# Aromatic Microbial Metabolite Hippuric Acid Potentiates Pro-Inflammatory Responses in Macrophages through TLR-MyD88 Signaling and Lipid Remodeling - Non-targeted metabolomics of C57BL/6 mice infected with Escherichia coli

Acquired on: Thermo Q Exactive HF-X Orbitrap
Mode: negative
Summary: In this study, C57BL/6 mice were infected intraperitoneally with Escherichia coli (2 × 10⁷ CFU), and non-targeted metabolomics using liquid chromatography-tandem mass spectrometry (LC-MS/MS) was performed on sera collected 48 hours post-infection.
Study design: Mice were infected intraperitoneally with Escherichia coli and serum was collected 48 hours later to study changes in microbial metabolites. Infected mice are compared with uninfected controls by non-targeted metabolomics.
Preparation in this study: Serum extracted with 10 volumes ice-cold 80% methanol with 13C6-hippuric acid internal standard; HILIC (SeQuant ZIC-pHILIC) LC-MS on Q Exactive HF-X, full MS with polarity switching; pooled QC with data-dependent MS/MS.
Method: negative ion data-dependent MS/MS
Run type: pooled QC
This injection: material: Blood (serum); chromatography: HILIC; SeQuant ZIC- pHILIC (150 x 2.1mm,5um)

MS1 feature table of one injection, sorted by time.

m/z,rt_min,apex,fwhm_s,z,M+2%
116.929,24.52,6.4e6,9,-,-
143.108,24.52,4.8e6,30,-,-
166.054,24.52,4.4e6,23,-,-
101.061,24.52,4.3e6,19,-,-
121.029,24.52,3.5e6,9,-,-
75.009,24.52,1.9e6,5,-,-
84.009,24.52,1.6e6,14,-,-
152.035,24.52,5.0e5,79,-,-
91.022,24.53,5.4e6,9,-,-
115.076,24.53,4.4e6,7,-,-
112.986,24.53,2.9e6,4,-,-
73.029,24.53,2.3e6,29,-,-
85.030,24.53,7.8e5,13,-,-
169.098,24.53,4.9e5,12,-,-
163.113,24.55,7.8e5,9,-,-
146.966,24.56,2.6e6,17,-,-
117.929,24.56,7.0e5,9,-,-
227.202,24.58,1.5e6,187,-,-
112.986,24.59,2.8e6,4,-,-
129.092,24.62,2.1e6,14,-,-
121.029,24.64,3.5e6,12,-,-
112.986,24.64,3.0e6,10,-,-
163.113,24.65,7.4e5,6,-,-
91.022,24.70,5.3e6,4,-,-
93.001,24.70,7.6e5,20,-,-
100.986,24.70,6.1e5,24,-,-
91.022,24.76,5.2e6,11,-,-
146.966,24.77,2.4e6,4,-,-
117.929,24.77,7.1e5,8,-,-
86.000,24.79,5.1e5,34,-,-
76.970,24.79,4.9e5,4,-,-
219.175,24.80,4.2e6,23,-,-
129.092,24.80,2.2e6,4,-,-
91.022,24.82,5.5e6,3,-,-
112.985,24.83,3.1e6,8,-,-
91.022,24.84,5.3e6,5,-,-
95.980,24.84,4.5e5,81,-,-
129.092,24.86,2.2e6,12,-,-
115.040,24.86,5.7e5,40,-,-
116.928,24.87,6.3e6,10,-,-
101.061,24.87,4.2e6,7,-,-
138.019,24.87,4.2e6,7,-,-
157.123,24.87,4.2e6,28,-,-
87.045,24.87,3.4e6,5,-,-
171.139,24.87,2.0e6,12,-,-
237.124,24.87,1.8e6,24,-,-
194.906,24.87,1.6e6,4,-,-
166.994,24.87,6.3e5,80,-,-
85.029,24.89,7.9e5,20,-,-
178.903,24.90,8.4e5,14,-,-
117.929,24.90,7.2e5,47,-,-
166.054,24.92,4.4e6,7,-,-
90.010,24.92,5.8e5,16,-,-
75.009,24.93,1.8e6,23,-,-
76.970,24.93,4.8e5,8,-,-
112.986,24.95,3.0e6,5,-,-
163.113,24.95,8.3e5,40,-,-
166.054,24.96,4.6e6,4,-,-
87.045,24.98,3.3e6,5,-,-
101.061,25.01,4.2e6,17,-,-
87.045,25.01,3.0e6,8,-,-
73.029,25.01,2.2e6,11,-,-
75.009,25.01,1.9e6,4,1,-
115.076,25.02,4.4e6,6,-,-
157.123,25.02,4.1e6,12,-,-
86.000,25.02,4.9e5,26,-,-
101.061,25.04,4.1e6,5,-,-
89.024,25.04,1.3e6,20,-,-
199.170,25.04,8.1e5,10,-,-
91.022,25.05,5.4e6,7,-,-
166.054,25.05,4.6e6,5,-,-
85.029,25.05,8.0e5,18,-,-
76.970,25.05,5.1e5,12,-,-
115.076,25.06,4.4e6,11,-,-
121.029,25.06,3.5e6,15,-,-
95.980,25.06,4.8e5,7,-,-
91.022,25.12,5.2e6,5,-,-
143.108,25.12,4.7e6,13,-,-
171.139,25.12,2.0e6,13,-,-
87.045,25.14,3.2e6,4,-,-
194.906,25.14,1.6e6,22,-,-
91.022,25.17,5.3e6,5,-,-
166.054,25.21,4.8e6,14,-,-
115.076,25.21,4.3e6,3,-,-
87.045,25.23,3.3e6,7,-,-
112.986,25.23,3.1e6,7,-,-
129.092,25.23,2.2e6,21,-,-
84.009,25.24,1.5e6,7,-,-
178.903,25.24,8.0e5,14,-,-
146.966,25.26,2.4e6,27,-,-
93.001,25.26,7.4e5,23,-,-
121.029,25.31,3.5e6,6,-,-
157.123,25.33,4.3e6,8,-,-
100.986,25.33,5.9e5,4,-,-
76.970,25.33,5.5e5,12,-,-
116.928,25.35,6.0e6,6,-,-
143.108,25.35,4.4e6,11,-,-
129.092,25.35,2.2e6,10,-,-
138.020,25.36,4.0e6,8,-,-
84.009,25.37,1.5e6,12,-,-
115.076,25.39,4.3e6,9,-,-
101.061,25.39,4.1e6,9,-,-
112.986,25.39,3.1e6,9,-,-
171.139,25.39,1.9e6,10,-,-
95.980,25.40,5.0e5,25,-,-
116.928,25.45,6.1e6,6,-,-
166.054,25.45,4.8e6,4,-,-
143.108,25.45,4.4e6,4,-,-
87.045,25.45,3.4e6,16,-,-
96.970,25.45,5.7e5,17,-,-
93.001,25.46,8.0e5,14,-,-
86.000,25.46,5.0e5,12,-,-
91.022,25.48,5.4e6,6,-,-
157.123,25.48,4.3e6,13,-,-
115.076,25.48,4.2e6,5,-,-
194.906,25.48,1.5e6,7,-,-
178.903,25.48,8.4e5,12,-,-
101.061,25.52,4.1e6,6,-,-
75.009,25.52,1.9e6,38,-,-
76.970,25.52,5.2e5,9,-,-
116.928,25.56,6.0e6,10,-,-
91.022,25.56,5.6e6,13,-,-
143.108,25.56,4.3e6,10,-,-
101.061,25.56,4.0e6,4,-,-
85.029,25.58,7.8e5,22,-,-
115.040,25.59,6.1e5,21,-,-
166.054,25.61,5.0e6,10,-,-
129.092,25.61,2.0e6,4,-,-
194.906,25.61,1.6e6,6,-,-
112.986,25.64,2.9e6,4,-,-
76.970,25.64,5.4e5,4,-,-
178.903,25.67,8.0e5,14,-,-
101.061,25.68,4.2e6,8,-,-
87.045,25.68,3.4e6,8,-,-
146.966,25.68,2.3e6,5,-,-
129.092,25.68,2.1e6,4,-,-
166.054,25.70,5.1e6,7,-,-
87.045,25.73,3.3e6,4,-,-
85.029,25.73,7.5e5,7,-,-
84.009,25.74,1.6e6,28,-,-
166.994,25.74,6.5e5,32,-,-
76.970,25.74,5.1e5,5,-,-
143.108,25.76,4.1e6,5,-,-
115.076,25.76,4.0e6,7,-,-
87.045,25.78,3.4e6,6,-,-
73.029,25.78,2.2e6,13,-,-
129.092,25.78,2.1e6,12,-,-
178.903,25.78,8.6e5,14,-,-
76.970,25.78,5.2e5,11,-,-
116.928,25.80,6.1e6,4,-,-
166.054,25.80,5.1e6,7,-,-
138.020,25.83,4.2e6,10,-,-
171.139,25.83,2.0e6,17,-,-
100.986,25.86,6.0e5,5,-,-
85.029,25.87,7.8e5,5,-,-
116.928,25.89,6.0e6,8,-,-
143.108,25.89,4.5e6,10,-,-
157.123,25.89,4.3e6,17,-,-
115.076,25.92,4.1e6,6,-,-
112.986,25.92,2.9e6,6,-,-
87.045,25.93,3.2e6,5,-,-
86.000,25.93,4.9e5,10,-,-
